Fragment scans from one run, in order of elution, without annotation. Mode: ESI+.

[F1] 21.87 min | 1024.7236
226.1787:6.05
240.1417:1.63
244.1654:17.32
268.2617:11.94
286.1173:100.00
287.2297:1.59
656.6749:2.67
1006.8932:30.49
1007.8876:4.19

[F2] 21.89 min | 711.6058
177.1756:38.35
221.2534:28.81
265.2413:32.76
309.2656:40.01
341.3887:75.93
353.3308:21.81
385.3044:84.13
386.3658:18.43
459.3614:100.00
460.3995:22.18
491.5168:16.63
579.5910:15.17
623.5480:46.83
667.5398:40.72

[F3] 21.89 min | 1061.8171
850.6257:2.58
851.7145:1.34
1024.8229:18.21
1025.8063:6.38
1042.7361:100.00
1043.8232:20.35

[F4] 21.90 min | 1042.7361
244.1328:2.46
268.2267:1.51
286.1400:42.38
376.0536:1.12
656.5834:2.65
674.5172:8.94
850.7111:54.25
851.6691:1.23
937.5688:1.27
1006.8574:25.56
1007.7637:2.21
1024.6719:100.00
1025.6526:3.12

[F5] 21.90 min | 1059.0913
692.4378:96.09
762.4526:63.43
921.9542:31.96
923.0728:19.07
991.2103:15.25
1021.2214:19.62
1023.8986:14.87
1024.8553:22.25
1038.7678:18.38
1039.8210:48.02
1040.7300:100.00
1042.1000:14.55
1042.8569:37.72
1056.6370:46.41

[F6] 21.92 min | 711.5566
177.1308:47.31
221.2729:25.37
265.1349:32.45
309.1981:34.30
341.2802:57.42
353.3334:24.63
385.3268:74.46
386.4059:18.23
397.3340:15.59
459.2523:100.00
460.3863:20.70
623.6210:35.96
667.5324:50.59
668.6852:20.10

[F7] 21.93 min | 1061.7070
850.8503:2.60
1024.7645:18.46
1025.8270:4.77
1042.7654:100.00
1043.7673:12.61

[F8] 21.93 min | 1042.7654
244.1982:1.36
268.2061:1.58
286.2509:38.16
318.0828:1.24
656.6924:2.18
674.5297:6.75
850.7425:51.42
851.7254:2.05
1006.8547:27.39
1007.9407:2.61
1024.6975:100.00
1025.8054:1.86

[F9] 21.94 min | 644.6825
133.1524:1.58
177.2081:2.99
221.1346:1.47
265.2657:1.57
309.3644:1.65
353.2468:1.72
371.2851:2.47
415.3653:2.40
459.3180:100.00
460.3661:21.47
461.5227:1.36
625.5875:1.38
627.3776:18.79
628.4206:5.65

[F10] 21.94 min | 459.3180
133.1222:100.00
175.1112:7.43
177.0986:78.81
221.1218:37.45
265.2585:29.66
283.3081:8.06
309.2291:28.86
327.2512:16.22
353.2278:32.28
371.2885:52.10
372.3275:7.33
397.3920:6.96
415.3760:41.92
441.4155:20.32

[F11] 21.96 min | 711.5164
221.1159:30.22
265.1591:28.83
309.2812:29.37
341.3304:55.32
353.3440:20.62
385.2566:71.97
386.4014:11.90
441.2712:12.07
459.4185:100.00
460.4379:19.23
623.5771:42.58
624.6540:12.95
667.5453:43.97
668.6722:15.78

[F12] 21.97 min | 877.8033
210.9974:28.64
357.2982:38.11
373.3727:75.29
427.4713:34.38
443.3472:11.74
509.3408:12.81
527.3725:42.68
579.4420:24.89
597.5808:16.76
723.6738:100.00
724.7190:54.54
803.7313:95.75
804.8969:31.74
859.7153:25.81

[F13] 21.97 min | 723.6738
169.0834:1.15
197.0774:2.16
208.9244:2.58
239.1012:3.67
251.0349:1.71
267.1027:4.06
340.7558:2.24
371.7227:2.10
373.3146:100.00
374.4626:16.93
443.2885:13.09
444.5462:1.24
705.8307:1.88

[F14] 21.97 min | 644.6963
133.1740:1.35
177.1762:2.62
221.2415:1.33
265.2449:1.95
353.3726:1.84
371.3293:1.97
415.3905:2.40
441.2804:1.02
459.3989:100.00
460.4062:18.98
461.3628:2.61
627.3909:19.56
628.4221:6.40

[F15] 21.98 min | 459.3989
133.1143:100.00
175.0768:8.91
221.0898:46.31
239.2269:6.67
265.1668:35.38
283.3102:10.94
309.3601:31.25
327.3379:12.21
353.2751:26.39
371.2715:54.25
372.4023:10.63
415.3839:49.58
416.4400:9.47
441.3192:17.55

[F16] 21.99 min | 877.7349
211.0710:26.86
357.3447:31.15
373.3420:68.46
374.3943:15.31
427.4220:34.30
527.4726:52.00
528.5887:13.00
579.4764:23.96
597.4155:20.32
723.6290:100.00
724.6199:38.48
803.6793:84.91
804.7265:33.50
859.8972:24.84

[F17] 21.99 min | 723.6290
155.1614:1.43
169.1716:1.36
196.2487:1.28
209.2337:1.49
225.1454:6.10
339.2212:2.91
373.3499:100.00
374.4372:19.31
425.7120:4.19
427.4838:10.34
442.8101:1.39
443.4117:20.81
444.4884:3.48
706.6807:2.08

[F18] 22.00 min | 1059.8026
692.4732:5.16
694.5436:1.39
712.7364:1.53
762.4465:3.19
764.5363:1.49
850.7366:7.19
922.0359:2.15
1022.8860:1.61
1024.7689:39.33
1040.1522:4.39
1040.9260:3.75
1042.0245:10.71
1042.7418:100.00
1057.0498:2.58

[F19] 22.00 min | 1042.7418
244.2179:2.61
286.1035:53.71
656.5546:4.99
674.5092:8.89
692.4559:2.58
729.8071:2.32
848.8408:1.94
850.3205:8.06
850.9551:52.69
1007.0132:37.96
1022.2327:3.11
1022.9319:8.40
1024.1586:9.69
1024.7919:100.00

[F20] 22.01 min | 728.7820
177.0972:2.83
221.1557:2.30
309.2790:3.40
341.2309:4.02
353.2495:2.74
385.3327:4.80
459.3282:7.81
623.5711:1.85
667.6544:2.14
709.5884:30.93
710.7197:17.05
711.5883:100.00
712.6013:41.80
713.7604:2.39

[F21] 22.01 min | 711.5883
177.2172:35.38
221.1856:30.35
265.0895:37.70
309.2114:36.60
341.3777:49.22
353.3113:30.15
385.2791:66.02
397.3700:20.86
459.4158:100.00
460.4849:21.95
623.6217:41.80
665.5400:18.26
667.6163:35.52
668.5980:12.98

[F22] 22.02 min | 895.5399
283.3368:5.06
464.3088:5.00
527.2196:5.56
621.5893:7.27
724.2344:4.93
858.1570:5.95
858.9048:17.71
874.8247:8.39
875.8837:23.96
876.6899:39.92
877.7905:100.00
878.6063:7.60
892.8303:9.05
893.7189:13.50

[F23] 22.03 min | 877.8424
211.1381:36.55
339.2206:21.98
357.3851:38.33
373.2966:81.01
374.2664:15.20
427.4645:33.50
527.5031:62.89
579.4465:22.60
597.5486:22.56
723.6573:100.00
724.5334:34.06
803.6508:57.71
804.7469:44.38
859.7622:23.68

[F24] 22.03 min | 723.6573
197.2208:4.76
210.9083:2.35
212.0081:1.14
225.2302:4.34
238.8767:2.12
339.3708:3.33
351.1594:2.05
358.2732:4.09
373.4098:100.00
374.3349:16.32
410.2705:2.39
427.4589:12.26
428.4172:4.05
443.4125:24.46

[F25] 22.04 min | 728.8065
177.2276:3.34
221.1984:2.46
265.1588:4.31
309.2769:3.26
341.3621:2.94
353.3627:3.31
385.3615:5.11
459.3786:8.92
460.4349:2.47
709.6154:57.13
710.8126:33.42
711.6259:100.00
712.5552:38.28
713.4675:2.93

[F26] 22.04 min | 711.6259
177.1850:32.74
221.1542:25.44
265.2356:27.37
309.2013:30.22
339.3602:16.54
341.3190:34.28
353.3931:31.20
385.3031:37.13
397.3161:11.68
459.4150:100.00
460.4295:13.10
621.4717:17.54
623.6103:27.34
667.6581:26.90

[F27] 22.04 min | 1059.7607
692.4645:19.34
693.4551:5.93
762.5844:11.06
763.4068:2.93
850.6130:8.44
877.8038:2.18
1024.1362:2.28
1024.8687:37.82
1040.0098:5.74
1040.6265:13.90
1042.1145:20.25
1042.8135:100.00
1057.1057:3.04
1058.1331:2.11

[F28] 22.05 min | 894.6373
537.6462:28.52
593.5778:42.48
604.6904:26.56
650.2050:27.81
789.5308:34.74
793.7341:27.03
831.8358:32.20
858.9141:55.57
874.8828:64.75
875.6898:100.00
876.6550:41.92
877.3388:67.97
891.9465:36.96
892.9045:34.79

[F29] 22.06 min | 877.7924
211.0806:21.86
357.3155:28.74
373.3596:65.62
427.4557:29.15
527.5160:50.49
528.5021:11.72
579.4436:10.22
597.5042:17.88
723.6265:100.00
724.6822:30.15
803.6418:67.33
804.7855:39.67
859.7486:18.91
860.8968:14.37

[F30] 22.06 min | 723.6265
155.0830:4.53
211.1930:3.14
212.1214:1.63
226.2809:1.07
339.8031:6.30
373.3144:100.00
428.7278:2.38
443.5364:10.61
706.7988:2.31

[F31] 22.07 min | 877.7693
211.1088:13.93
339.3514:12.54
357.3716:29.88
373.3867:44.68
425.2797:12.29
505.6609:7.32
509.5864:11.59
527.4666:23.50
579.5361:15.70
597.6642:15.33
705.4246:18.37
723.6544:100.00
803.7943:93.26
859.6850:29.54

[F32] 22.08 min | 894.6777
523.3757:23.77
593.7254:29.59
602.6865:21.22
820.0168:29.22
856.8970:30.76
857.6057:23.07
858.8614:19.21
862.7650:25.49
874.8467:100.00
875.7380:26.90
876.7927:65.19
877.7209:45.21
883.5794:28.30
891.7285:38.35

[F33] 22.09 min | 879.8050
211.1296:22.80
357.3622:33.25
373.3404:79.35
374.3421:15.89
527.4998:47.85
528.4529:15.10
579.5140:19.86
597.6479:17.75
723.6197:100.00
724.5580:48.39
725.6381:13.27
803.6252:65.62
804.6256:38.79
859.8401:31.54

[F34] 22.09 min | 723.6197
183.2258:2.99
211.2008:2.20
280.9174:2.33
295.1174:1.46
373.3165:100.00
374.3910:10.41
409.5007:1.71
427.4672:2.85
443.2741:10.66
444.4031:2.10

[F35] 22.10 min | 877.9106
211.1825:34.57
339.3737:19.82
357.3000:40.21
373.2989:69.97
427.4736:41.11
428.5157:15.75
527.4601:51.37
579.5031:19.43
597.4751:27.73
723.6057:100.00
724.6237:46.61
803.6816:89.26
804.8586:54.25
859.7681:24.40

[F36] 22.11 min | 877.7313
211.0544:22.60
339.2167:20.80
357.4071:36.96
373.3917:48.00
427.5090:27.54
443.3715:7.80
505.5373:7.94
509.5270:11.66
527.3976:47.73
579.5286:17.72
597.5629:13.85
723.6767:100.00
803.6663:62.21
859.8506:25.59

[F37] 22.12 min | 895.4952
473.9330:16.19
498.5590:16.11
593.8543:23.50
619.7522:16.37
757.5439:16.26
857.6861:42.70
868.2053:16.26
875.7921:45.70
876.5714:100.00
877.4593:68.31
878.7077:66.06
884.1389:34.64
892.8300:47.58
893.7663:32.28

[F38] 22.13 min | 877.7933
211.0649:27.25
339.3514:22.85
357.4022:35.91
373.3907:86.72
427.4610:32.08
509.3525:19.60
527.4092:55.52
579.5667:16.53
597.6088:19.04
723.6522:100.00
724.7710:37.89
803.6202:71.19
804.7575:39.11
859.6340:22.81

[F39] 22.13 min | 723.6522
196.9895:7.10
211.1383:3.97
224.0845:1.18
237.0837:3.12
351.4077:2.61
356.1565:3.40
373.3919:100.00
374.4247:17.10
427.4521:2.55
443.4001:26.03
444.3632:5.35
705.5372:3.00

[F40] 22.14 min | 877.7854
211.1287:17.55
339.3634:12.90
357.3474:33.01
373.2873:59.38
409.3528:10.47
443.3026:10.17
505.5075:10.83
509.5206:10.89
527.4349:47.95
579.6476:17.10
597.5488:30.35
723.6308:100.00
803.7889:92.77
859.8685:44.31

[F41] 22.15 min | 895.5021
322.8495:23.65
373.3361:14.84
467.3726:22.05
569.4367:18.97
602.3342:20.59
679.3577:19.07
753.0147:16.64
861.6907:15.77
874.8474:26.86
875.9072:59.96
876.7646:47.51
877.8123:100.00
882.0484:18.92
893.8121:22.79

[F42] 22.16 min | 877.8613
211.0076:23.68
339.3921:17.50
373.2932:75.20
427.4315:27.27
509.3160:14.22
527.4780:50.54
579.5250:20.28
597.5753:25.61
723.6098:100.00
724.7729:36.79
803.7202:77.88
804.7966:34.01
859.6443:24.11
860.9060:12.03

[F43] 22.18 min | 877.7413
210.9921:14.44
339.3441:21.30
357.3536:30.13
373.4143:46.51
505.4935:21.04
509.5675:12.54
527.5709:39.92
579.7042:9.52
597.4930:15.91
723.6401:100.00
724.7498:11.18
803.7215:82.86
804.8261:13.28
859.8123:28.56

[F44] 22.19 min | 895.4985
283.1751:6.63
658.6221:7.64
660.3793:4.97
811.6490:4.92
820.2859:7.18
832.8976:4.58
857.9805:5.64
861.3487:6.88
875.4875:6.24
876.5000:11.07
877.8291:100.00
878.7897:12.47
879.8272:7.11
892.8321:8.78

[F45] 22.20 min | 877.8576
211.1610:30.76
373.3167:79.15
374.3763:18.43
427.4689:46.83
443.3145:11.14
509.4359:12.55
527.5158:49.80
579.5062:25.22
597.5688:14.93
723.6010:100.00
724.6724:44.24
803.6723:80.47
804.7410:30.74
859.5634:17.31

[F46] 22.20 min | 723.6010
156.0399:1.08
279.2384:5.20
299.2720:2.06
355.6930:2.45
373.4186:100.00
443.5058:10.41

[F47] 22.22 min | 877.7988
211.0969:29.35
339.2489:23.83
357.3776:54.15
373.2916:79.10
427.4843:47.34
509.5228:20.89
527.4058:48.36
579.7265:21.01
597.5722:37.60
723.6297:100.00
724.7461:25.37
803.7458:56.35
804.7892:22.00
859.7586:27.59

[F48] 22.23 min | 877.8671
211.0667:29.17
357.4180:34.74
373.3356:66.85
427.4826:30.37
509.4640:11.49
527.4797:39.33
579.5681:23.79
597.4860:20.13
723.6257:100.00
724.6044:35.99
803.7136:72.85
804.6856:32.42
859.7599:22.91
860.7666:11.64

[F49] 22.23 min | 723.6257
197.0847:2.89
211.2658:4.49
225.1163:4.75
253.0686:1.57
299.3143:2.24
339.4042:3.63
351.3475:2.03
357.7233:8.08
373.3812:100.00
425.4964:2.65
439.3267:1.83
443.4696:19.74
444.1640:3.39
705.9458:1.94

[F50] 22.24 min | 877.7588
196.9942:10.03
211.0091:22.73
373.3217:60.40
407.4719:8.99
427.4959:21.75
443.4729:8.88
505.3097:11.61
527.4891:43.36
579.5650:19.40
597.5374:20.97
705.7422:7.87
723.6965:100.00
803.7162:79.74
859.8442:17.49

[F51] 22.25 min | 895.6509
283.1577:4.33
374.3026:5.62
455.9794:6.15
579.8015:7.09
594.8978:5.62
619.5266:6.95
622.0650:4.73
817.5389:7.50
857.8389:3.60
860.8817:4.80
861.6603:5.22
877.7854:100.00
878.8723:15.84
892.9951:10.41

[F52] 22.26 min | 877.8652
211.0863:31.59
339.4085:20.47
357.2281:43.92
373.3127:64.16
374.4460:13.31
505.5840:12.72
527.4622:45.56
579.5695:24.84
597.6725:20.28
723.5974:100.00
724.6060:41.24
803.6635:63.72
804.7866:35.91
859.6785:17.41

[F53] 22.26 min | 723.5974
154.9938:2.81
169.1067:2.93
183.1356:2.44
194.1661:1.05
339.3542:3.29
350.1615:1.88
357.3781:17.16
373.2148:100.00
374.1743:17.74
427.3880:2.36
443.2910:10.88
444.2677:1.26

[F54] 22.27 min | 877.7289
211.1414:16.93
339.3799:12.54
357.3471:19.68
409.4734:6.70
443.4202:9.84
505.4268:9.30
509.4474:7.32
527.5554:47.88
579.5803:30.91
597.4634:21.18
705.7716:9.75
723.5819:100.00
803.6334:76.46
859.5508:25.73

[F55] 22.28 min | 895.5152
619.6174:4.49
622.8282:5.79
663.6484:9.14
676.3912:3.90
775.7000:5.83
818.6952:10.02
840.0682:6.20
861.3987:4.68
866.9988:7.47
876.9348:7.65
877.7513:100.00
878.7579:8.38
892.7156:10.30
893.8630:8.04

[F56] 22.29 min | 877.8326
211.0056:29.49
357.2424:36.06
373.3084:69.04
443.6525:14.34
509.5507:17.60
527.4261:45.21
579.4860:13.43
597.4941:27.56
723.6172:100.00
724.6145:43.80
803.7603:75.73
804.8530:41.55
859.7919:24.54
860.7484:14.43

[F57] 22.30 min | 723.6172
169.1006:3.18
210.9108:3.31
239.1002:1.52
281.2311:3.56
373.3792:100.00
374.3631:14.81
428.7808:1.82
443.2838:10.11
444.4793:1.94

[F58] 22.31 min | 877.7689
211.1444:23.18
339.4164:19.75
373.3397:71.92
407.2817:9.17
427.4465:34.89
443.4847:16.98
505.5515:8.18
509.5632:9.17
527.4849:47.29
579.5345:24.45
597.5007:23.88
723.5826:100.00
803.6279:91.36
859.7649:24.13

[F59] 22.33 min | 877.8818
211.1128:22.30
339.3323:23.46
357.3447:39.28
373.4360:84.91
427.4638:28.12
527.4412:41.16
528.6024:13.56
579.5618:30.69
597.5618:17.82
723.6620:100.00
724.7429:36.60
803.7382:96.39
804.7108:37.16
859.6627:17.75

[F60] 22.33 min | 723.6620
152.9399:1.20
211.2231:10.14
225.0110:3.22
280.8608:4.64
357.2403:2.99
373.3826:100.00
374.3257:8.61
425.4835:2.63
443.4250:18.69
444.3176:4.26

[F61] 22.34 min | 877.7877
211.1618:25.85
339.3189:16.36
357.1832:27.93
373.4133:76.90
409.4202:9.06
505.6049:11.83
509.4001:13.73
527.3751:34.59
579.6213:24.91
597.6123:18.07
723.6642:100.00
803.6946:86.13
804.7491:12.57
859.6743:16.10

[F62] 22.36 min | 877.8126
211.0946:26.46
339.3408:19.67
357.3237:35.91
373.3616:65.09
374.4444:18.54
527.3947:48.73
528.4313:15.58
579.4213:21.90
597.4848:17.69
723.6733:100.00
724.7226:30.47
803.7029:59.81
804.7199:39.45
859.7353:24.00

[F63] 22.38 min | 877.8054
211.0986:25.90
225.1935:16.25
339.3293:17.99
357.2571:31.40
373.3622:50.68
509.5115:11.46
527.4697:46.29
579.5498:18.48
597.6833:22.27
723.6652:91.75
724.7355:22.20
803.7090:100.00
804.7643:23.28
859.6321:22.07

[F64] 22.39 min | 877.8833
211.0341:22.81
337.3691:13.07
357.3818:41.72
373.3126:76.71
427.4530:38.87
509.4897:16.46
527.4158:49.44
579.4832:29.37
597.4925:21.48
723.5911:100.00
724.5898:46.48
803.6187:84.38
804.6806:38.16
859.8615:26.22

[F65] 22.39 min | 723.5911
183.1942:3.19
211.1455:6.76
224.8759:1.64
351.0598:1.11
373.3470:100.00
374.4387:22.73
409.4658:1.10
425.4307:1.18
428.4802:3.94
443.3297:19.20
706.4457:7.47

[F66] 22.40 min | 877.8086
211.0354:23.67
337.3531:16.00
339.3672:21.81
357.3428:25.22
373.4210:62.16
409.3026:11.56
427.5237:36.84
509.5245:12.21
527.4200:37.48
579.5196:18.86
597.4586:19.23
723.6291:100.00
803.7818:81.98
859.7568:33.20

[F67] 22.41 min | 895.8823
392.4591:4.81
496.9044:12.52
549.4725:11.71
562.5048:4.44
619.5231:33.08
628.7095:2.93
743.7908:22.09
805.9822:5.64
820.0194:6.84
841.8801:3.11
858.9224:7.32
877.7982:100.00
879.0198:15.22
893.4998:11.83

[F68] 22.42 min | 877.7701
211.1939:24.50
355.2980:13.61
357.3666:45.19
373.2617:72.71
509.4616:12.84
527.4849:52.73
528.5074:16.15
579.4719:31.13
597.5795:29.13
723.4849:100.00
724.6098:43.99
803.7505:91.65
804.7903:32.35
859.7226:37.23

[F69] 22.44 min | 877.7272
211.0961:18.55
373.4571:52.59
505.3704:4.75
509.3876:11.40
527.3261:31.98
528.4702:6.56
579.5270:12.41
597.4322:16.67
705.6695:4.53
723.6122:100.00
724.5260:10.08
803.6523:67.24
804.5805:4.86
859.7972:15.60

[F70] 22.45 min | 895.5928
425.2275:3.84
504.0633:7.44
549.4678:5.11
579.6095:5.58
619.6428:14.99
620.5865:6.98
621.8228:5.62
646.3159:3.49
697.8502:4.07
743.7286:34.74
842.4246:3.66
876.0900:10.78
877.8709:100.00
878.6771:3.95

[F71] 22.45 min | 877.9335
211.1945:27.49
339.4072:17.88
357.3253:30.64
373.3073:81.40
527.4529:67.53
579.5762:27.76
597.5766:27.83
705.7482:14.53
723.6050:100.00
724.7344:48.44
803.6588:74.61
804.7648:48.71
859.7936:24.10
860.7815:13.73

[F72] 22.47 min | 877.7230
211.0646:17.42
357.4013:31.59
373.3898:65.67
407.3185:12.37
427.5201:29.25
443.4416:8.47
509.4451:15.15
527.4816:41.48
579.4828:30.93
597.6528:19.09
723.5324:100.00
724.5730:22.24
803.6451:73.19
859.7204:27.88

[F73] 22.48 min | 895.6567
549.8274:8.77
618.3297:6.34
619.5391:100.00
743.8080:37.94
805.3615:6.20
820.9064:6.85
835.5058:6.21
870.1199:9.28
871.3008:8.22
876.9299:6.34
877.8401:75.34
878.7515:22.56
879.9033:15.58
885.2355:8.01

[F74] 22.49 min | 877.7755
211.0676:22.22
337.3079:13.34
357.3097:27.05
373.3464:67.58
427.4968:31.52
527.5329:48.66
579.4839:18.62
597.5615:25.32
723.6301:100.00
724.6972:41.02
803.5850:67.68
804.7662:28.49
859.8005:23.29
860.7148:12.76

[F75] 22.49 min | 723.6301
155.1872:2.45
182.9597:1.59
197.1887:1.33
211.0675:2.03
221.1582:2.30
239.0709:1.27
357.4230:9.25
373.3937:100.00
425.4531:2.75
427.6974:1.19
428.4406:1.05
443.4305:10.92
444.6717:5.66
705.6028:2.28

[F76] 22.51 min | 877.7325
211.1784:29.20
357.4269:47.02
373.3358:50.93
427.7050:27.12
505.4698:10.91
509.5485:21.55
527.4964:49.32
579.4694:32.81
597.3822:28.47
705.6857:12.44
723.5841:87.21
803.6655:100.00
804.8240:18.79
859.7941:32.25

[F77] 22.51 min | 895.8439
457.5217:3.41
516.9819:2.32
527.6323:1.97
549.4940:36.62
619.5898:100.00
620.6248:4.75
743.2189:1.71
743.8350:21.34
845.3796:2.20
876.8127:4.88
877.8447:19.97
878.9828:3.60
879.9156:2.31
884.9583:3.32

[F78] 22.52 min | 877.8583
211.1418:37.84
337.3893:14.28
339.2634:26.66
373.3215:73.34
374.3602:12.68
427.4706:30.05
527.5103:56.84
579.5890:18.91
597.5759:27.66
723.5788:100.00
724.7481:37.38
803.8463:63.57
804.8793:28.64
859.6266:18.86

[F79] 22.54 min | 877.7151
211.1218:31.54
339.1057:12.70
373.3922:58.74
407.6758:10.90
427.6527:28.32
527.4044:67.68
579.6595:24.11
597.5775:12.50
723.7155:100.00
724.6607:18.69
803.7157:89.84
804.5972:12.66
859.5266:35.21
860.6891:12.96

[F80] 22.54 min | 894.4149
527.3574:10.16
547.5103:16.56
549.4850:41.85
598.6565:10.27
619.5723:100.00
621.6582:7.54
677.6473:7.63
741.8477:14.77
808.2645:8.23
873.6826:6.78
874.6212:10.30
875.7312:15.10
891.6194:10.72
892.7698:22.24

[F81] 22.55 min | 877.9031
211.1264:33.01
339.3073:22.61
357.2525:41.14
373.2627:78.56
374.4082:19.76
427.4970:37.33
527.4315:62.50
579.4853:25.95
597.5474:39.18
598.5515:22.45
723.6604:100.00
724.7276:47.80
803.7786:79.10
804.7418:29.64

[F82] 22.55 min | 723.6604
169.1805:5.83
183.2085:4.22
210.9372:2.17
224.9916:7.21
236.9773:2.51
266.9715:3.24
270.9915:2.68
295.1455:6.91
372.7206:25.95
373.3381:100.00
374.3034:17.52
427.3101:7.95
443.3382:19.26
705.9004:3.01

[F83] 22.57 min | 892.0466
383.7153:4.63
527.5369:32.35
572.4490:6.77
597.5562:100.00
598.5779:10.58
619.8513:5.58
653.5838:7.20
663.8069:6.38
818.6931:5.09
843.9453:6.98
871.5222:9.11
872.3592:4.79
873.5452:18.55
875.2241:8.64

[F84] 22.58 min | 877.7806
211.1261:30.96
339.2658:20.86
357.4150:30.18
373.3485:40.72
427.4590:23.02
509.3225:16.97
527.5806:37.38
579.4497:15.17
597.5881:27.81
723.6059:100.00
803.0222:8.75
803.6866:63.62
804.6937:20.47
859.8293:15.64

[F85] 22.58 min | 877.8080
211.1739:28.20
357.2657:59.42
373.3103:75.78
374.4531:19.46
427.5178:30.35
443.4101:16.69
527.4365:62.99
579.5874:25.83
597.6340:44.82
723.6582:100.00
724.7559:33.45
803.7092:89.84
804.7842:31.88
859.7431:24.87

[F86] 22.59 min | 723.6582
210.8647:3.66
225.0752:3.96
239.1376:4.83
267.0200:2.85
349.4076:2.48
352.2649:3.59
355.3903:4.64
357.6703:5.87
373.3708:100.00
374.3839:18.48
427.4392:3.29
703.5208:2.66
705.9070:2.01

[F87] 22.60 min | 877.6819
211.0983:14.18
357.3644:25.85
373.3726:58.11
407.4564:12.38
509.5621:14.51
527.5455:40.62
528.5985:12.71
579.4853:12.34
597.4628:29.64
723.6813:100.00
724.5562:24.12
803.6437:75.10
804.7733:18.84
859.6589:24.40

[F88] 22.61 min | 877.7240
211.1301:15.04
335.3723:12.16
337.3835:13.88
339.3547:10.47
357.4052:26.25
373.4318:79.10
427.6747:21.88
505.4738:9.94
527.4989:60.55
579.7387:11.36
597.5807:49.29
723.7892:100.00
803.7324:75.63
859.6260:11.11

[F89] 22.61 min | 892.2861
247.0995:4.85
524.6308:3.91
525.4063:1.76
527.5079:24.78
528.5089:3.19
549.4158:3.88
597.5527:100.00
598.6385:21.48
663.5718:2.27
720.0308:3.34
871.7977:2.84
872.8077:8.37
873.6175:13.82
874.8284:4.43

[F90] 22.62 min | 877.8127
211.0849:24.56
357.2878:45.21
373.3804:59.42
427.4968:38.35
527.4602:57.08
528.5549:19.92
579.5001:24.88
597.5416:43.97
598.5677:20.20
723.6815:100.00
724.7377:36.50
803.7587:77.10
804.7236:35.21
859.6389:19.53

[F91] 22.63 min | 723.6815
153.0367:2.30
169.1011:1.69
197.2021:8.81
210.8517:5.08
373.3066:100.00
374.2442:30.66
427.3990:4.64
443.0311:11.05
444.2513:9.92
705.7753:10.24

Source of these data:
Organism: Natrarchaeobius chitinivorans
Acquired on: LTQ XL
Sample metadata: setting: hypersaline lake isolate; material: archaeal biomass lipid extract
Title: Lipidome of archaea From Hypersaline Lakes2
Keywords: amylolytic natronoarchaea, sulfur-respiring haloarchaea, hypersaline lakes, lipids, archaea
